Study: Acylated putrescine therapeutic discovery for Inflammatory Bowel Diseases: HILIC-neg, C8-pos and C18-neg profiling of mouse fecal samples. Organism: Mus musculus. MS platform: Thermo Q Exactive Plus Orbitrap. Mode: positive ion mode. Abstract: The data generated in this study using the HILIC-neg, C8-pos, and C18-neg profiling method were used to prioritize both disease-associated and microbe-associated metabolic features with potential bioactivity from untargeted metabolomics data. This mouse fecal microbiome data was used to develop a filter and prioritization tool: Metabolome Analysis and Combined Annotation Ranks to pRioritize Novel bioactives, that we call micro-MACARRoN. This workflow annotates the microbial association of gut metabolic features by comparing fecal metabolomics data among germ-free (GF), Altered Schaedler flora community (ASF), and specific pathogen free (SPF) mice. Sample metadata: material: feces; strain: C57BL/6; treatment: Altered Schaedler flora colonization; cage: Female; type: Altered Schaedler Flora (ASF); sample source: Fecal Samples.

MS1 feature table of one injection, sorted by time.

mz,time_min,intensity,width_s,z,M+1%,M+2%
861.972,8.72,2.8e5,7,-,-,-
753.550,8.72,2.7e5,3,1,35,-
698.016,8.72,2.2e5,5,2,109,-
709.273,8.72,2.2e5,8,-,-,-
639.730,8.73,5.2e5,7,2,40,-
599.408,8.73,3.4e5,5,1,51,-
803.565,8.73,2.4e5,4,1,59,-
564.536,8.73,1.9e5,7,-,-,-
731.608,8.74,4.6e5,4,1,49,-
847.297,8.74,2.6e5,7,-,-,-
650.987,8.74,4.1e5,7,-,-,-
687.260,8.74,3.4e5,6,2,49,-
687.512,8.74,2.3e5,6,-,-,-
563.465,8.74,7.3e5,6,-,-,-
832.621,8.74,2.5e5,9,-,-,-
846.627,8.74,2.3e5,6,-,-,-
639.981,8.75,4.1e5,6,-,-,-
558.510,8.75,3.3e5,6,-,-,-
730.539,8.75,2.5e5,3,1,47,-
591.441,8.75,2.3e5,5,1,26,-
622.541,8.75,4.5e5,5,1,44,-
629.225,8.75,2.3e5,5,-,-,-
790.576,8.76,3.3e5,4,1,51,-
831.952,8.76,2.6e5,9,3,142,-
818.614,8.76,1.9e5,6,-,-,-
552.433,8.76,1.0e6,4,-,-,-
629.454,8.76,5.5e5,5,1,43,14
846.962,8.76,2.9e5,8,-,-,-
564.469,8.76,2.5e5,6,-,-,-
794.567,8.76,2.5e5,4,1,42,-
676.003,8.76,2.4e5,9,-,-,-
583.452,8.77,1.1e6,4,1,48,14
748.528,8.77,7.0e5,3,1,47,-
553.438,8.77,6.5e5,4,1,32,-
628.473,8.77,4.1e5,7,-,-,-
796.586,8.77,8.1e5,4,1,50,-
676.504,8.77,3.5e5,7,-,-,-
662.513,8.77,3.1e5,4,1,42,-
637.459,8.77,3.0e5,4,1,44,-
880.985,8.77,2.1e5,9,3,80,-
792.596,8.78,2.2e5,5,-,-,-
665.498,8.78,3.8e5,5,-,-,-
676.254,8.78,3.7e5,7,-,-,-
628.974,8.79,3.6e5,9,-,-,-
628.724,8.79,5.2e5,8,-,-,-
712.777,8.79,2.1e5,6,-,-,-
601.480,8.80,9.8e5,5,1,41,-
834.601,8.80,2.7e5,6,-,-,-
817.611,8.81,6.4e5,9,3,76,-
596.525,8.81,5.8e5,5,1,41,-
664.997,8.81,2.9e5,7,-,-,-
617.717,8.82,7.8e5,7,1,8,-
850.556,8.82,6.6e5,3,1,50,12
764.557,8.82,3.9e5,3,1,47,-
867.545,8.82,3.8e5,3,1,53,-
693.564,8.82,3.1e5,5,1,44,-
866.309,8.82,3.0e5,5,-,-,-
399.770,8.82,2.5e5,4,2,51,-
798.542,8.82,2.3e5,2,1,42,-
722.511,8.82,2.3e5,3,-,-,-
740.520,8.82,1.9e5,3,1,46,-
788.557,8.82,6.0e5,3,1,45,-
617.468,8.82,5.1e5,8,2,97,-
665.247,8.82,4.3e5,7,-,-,-
832.583,8.82,3.0e5,3,-,-,-
723.538,8.82,2.4e5,6,-,-,-
701.770,8.82,2.3e5,6,-,-,-
817.277,8.82,5.3e5,7,1,57,-
746.511,8.82,3.7e5,4,-,-,-
822.584,8.82,2.1e5,4,1,50,-
653.990,8.83,3.1e5,9,-,-,-
702.022,8.83,1.9e5,6,-,-,-
654.240,8.83,4.2e5,6,2,46,-
663.495,8.83,3.6e5,3,1,40,-
618.218,8.83,3.5e5,6,-,-,-
866.644,8.83,2.8e5,6,-,-,-
690.764,8.84,3.4e5,3,-,-,-
665.749,8.84,1.9e5,8,-,-,-
726.536,8.85,4.4e5,4,-,-,-
658.541,8.85,3.9e5,4,1,51,-
780.568,8.85,3.7e5,5,-,-,-
642.982,8.85,2.6e5,8,-,-,-
599.503,8.85,1.0e6,4,-,-,-
692.405,8.85,5.7e5,3,2,73,-
654.490,8.85,5.5e5,6,-,-,-
774.609,8.85,3.7e5,3,1,55,-
851.634,8.85,3.5e5,6,-,-,-
907.611,8.85,2.4e5,4,-,-,-
642.505,8.86,7.4e5,5,-,-,-
660.578,8.86,3.8e5,6,-,-,-
675.568,8.86,1.1e6,5,1,64,17
693.409,8.86,2.6e5,4,-,-,-
690.605,8.86,2.5e5,4,1,48,-
851.969,8.86,2.4e5,8,-,-,-
600.506,8.86,5.0e5,4,-,-,-
906.607,8.86,3.4e5,4,-,-,-
678.545,8.86,3.3e5,3,-,-,-
629.551,8.86,2.4e5,3,-,-,-
779.564,8.87,7.0e5,5,-,-,-
566.552,8.87,2.9e5,4,1,43,-
691.015,8.87,2.4e5,7,-,-,-
692.561,8.87,2.2e5,4,-,-,-
683.503,8.87,3.6e5,5,1,47,-
701.465,8.87,2.8e5,3,1,36,-
774.543,8.88,2.4e5,4,-,-,-
643.484,8.88,3.5e5,3,-,-,-
643.233,8.89,4.5e5,6,-,-,-
690.512,8.89,2.2e5,4,-,-,-
679.505,8.89,2.1e5,2,2,134,-
705.413,8.90,4.1e5,3,2,74,-
772.629,8.90,3.1e5,4,1,53,-
423.399,8.90,2.6e5,4,1,38,-
732.589,8.90,2.3e5,5,1,53,-
727.287,8.90,1.9e5,3,-,-,-
584.525,8.90,1.1e6,3,1,41,-
864.654,8.90,7.8e5,3,1,50,17
842.672,8.90,4.9e5,3,1,67,21
836.623,8.90,4.5e5,5,3,127,-
366.140,8.90,3.4e5,7,-,-,-
730.574,8.90,2.4e5,3,-,-,-
851.299,8.90,1.9e5,7,-,-,-
589.481,8.90,9.7e5,5,1,42,9
798.601,8.90,6.4e5,5,1,61,13
748.585,8.90,5.2e5,4,-,-,-
679.757,8.90,3.2e5,7,-,-,-
669.002,8.90,2.4e5,9,-,-,-
598.541,8.90,1.9e5,4,1,48,-
632.228,8.91,6.3e5,7,2,57,-
749.589,8.92,2.1e5,4,-,-,-
631.976,8.93,4.5e5,7,-,-,-
792.554,8.93,2.5e5,4,1,53,-
668.499,8.93,2.5e5,4,-,-,-
749.554,8.93,2.3e5,4,-,-,-
804.656,8.93,1.9e5,4,-,-,-
834.601,8.93,7.8e5,4,1,57,-
826.639,8.93,3.1e5,5,1,53,17
397.383,8.94,1.0e6,5,1,36,7
601.423,8.94,9.3e5,6,1,42,9
572.525,8.94,2.8e5,5,1,44,-
622.541,8.94,2.5e5,4,-,-,-
763.569,8.94,1.9e5,3,1,54,-
361.327,8.94,5.6e5,8,-,-,-
381.298,8.94,4.7e5,8,-,-,-
577.481,8.94,4.6e5,5,1,41,-
613.424,8.94,4.3e5,5,1,42,-
385.383,8.94,2.1e5,6,-,-,-
792.590,8.95,9.0e5,4,1,55,-
668.751,8.95,3.4e5,6,2,57,-
627.497,8.95,3.3e5,4,1,51,-
705.275,8.95,2.2e5,4,-,-,-
772.525,8.95,2.0e5,5,1,51,-
794.609,8.96,6.1e5,7,1,55,22
540.536,8.96,5.8e5,4,-,-,-
523.509,8.96,3.0e5,4,1,42,-
769.594,8.97,8.0e5,4,-,-,-
652.660,8.97,2.3e5,3,1,51,-
716.282,8.97,2.0e5,3,-,-,-
726.544,8.97,8.9e5,5,1,54,13
876.571,8.97,7.8e5,3,1,47,15
893.561,8.97,5.4e5,3,1,47,-
836.604,8.97,4.4e5,3,-,-,-
412.778,8.97,3.5e5,3,2,51,-
766.536,8.97,3.4e5,4,1,46,-
657.744,8.97,3.2e5,6,-,-,-
577.520,8.97,2.2e5,4,1,43,-
541.539,8.97,2.2e5,4,-,-,-
856.305,8.98,2.9e5,7,-,-,-
657.995,8.98,2.5e5,7,-,-,-
694.518,8.98,2.1e5,7,-,-,-
770.606,8.98,8.5e5,5,-,-,-
718.575,8.98,7.4e5,4,1,43,-
720.591,8.98,7.4e5,4,-,-,-
824.556,8.98,2.8e5,3,1,55,-
646.989,8.99,4.5e5,7,-,-,-
449.154,8.99,4.0e5,15,1,30,-
855.971,8.99,2.1e5,9,-,-,-
852.654,8.99,1.9e5,3,1,42,-
870.553,8.99,1.9e5,3,-,-,-
646.738,8.99,5.4e5,7,2,45,-
676.528,8.99,4.5e5,3,-,-,-
694.269,8.99,2.1e5,6,-,-,-
771.610,9.00,4.2e5,5,-,-,-
721.594,9.00,3.1e5,3,-,-,-
790.536,9.00,2.8e5,3,1,42,-
856.639,9.00,2.6e5,6,-,-,-
369.352,9.00,2.4e5,3,-,-,-
568.568,9.00,1.9e5,6,-,-,-
770.562,9.01,3.5e5,3,-,-,-
737.555,9.02,8.0e5,4,-,-,-
576.507,9.02,7.5e5,5,-,-,-
646.488,9.02,4.0e5,6,-,-,-
732.599,9.02,3.7e5,3,-,-,-
683.262,9.02,2.8e5,7,-,-,-
856.974,9.02,2.0e5,2,-,-,-
683.010,9.02,2.0e5,4,-,-,-
593.515,9.03,5.7e5,3,1,44,-
738.558,9.03,4.3e5,4,-,-,-
652.568,9.03,3.5e5,4,-,-,-
659.503,9.03,2.5e5,4,-,-,-
732.554,9.03,2.4e5,4,1,55,-
